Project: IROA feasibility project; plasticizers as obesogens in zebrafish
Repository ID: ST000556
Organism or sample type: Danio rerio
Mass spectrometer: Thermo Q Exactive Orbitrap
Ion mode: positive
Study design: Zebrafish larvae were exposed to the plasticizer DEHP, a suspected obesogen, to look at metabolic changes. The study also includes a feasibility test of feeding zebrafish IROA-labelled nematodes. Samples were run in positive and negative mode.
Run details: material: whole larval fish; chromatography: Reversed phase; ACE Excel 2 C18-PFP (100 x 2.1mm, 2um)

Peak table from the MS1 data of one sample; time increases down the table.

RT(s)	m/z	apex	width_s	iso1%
568	283.093	4.4e4	3	-
568	397.224	3.8e4	2	-
568	89.507	1.8e5	2	-
568	405.243	6.6e4	2	-
568	77.999	4.6e4	32	-
568	155.059	3.7e4	7	-
569	216.159	1.5e5	2	16
569	90.507	7.2e4	5	-
569	389.251	6.5e4	5	26
569	367.269	5.7e4	5	23
569	183.101	5.2e4	10	-
569	198.149	1.1e5	2	15
569	238.141	4.2e4	2	-
569	345.226	8.7e4	3	21
569	82.022	2.0e5	7	-
569	384.295	8.2e4	5	22
570	239.125	1.7e5	4	11
570	109.022	1.0e5	140	-
570	83.517	7.1e4	1	-
570	102.509	4.2e4	15	-
570	99.080	3.6e4	6	-
570	184.115	8.7e4	4	-
570	89.507	1.9e5	2	-
570	241.142	3.8e4	5	-
570	102.062	8.5e4	2	-
570	90.550	8.2e4	2	-
571	141.091	1.1e5	12	8
571	90.507	5.7e4	4	-
571	276.144	4.3e4	2	-
571	83.517	7.0e4	1	-
572	327.216	6.8e4	4	19
572	475.235	4.7e4	2	-
572	83.517	7.7e4	2	-
572	483.255	5.3e4	3	-
573	167.106	3.6e4	10	-
573	214.122	5.2e4	3	-
573	106.029	5.8e4	89	-
574	427.227	7.5e4	2	-
574	157.122	3.9e4	3	-
574	89.507	1.9e5	5	-
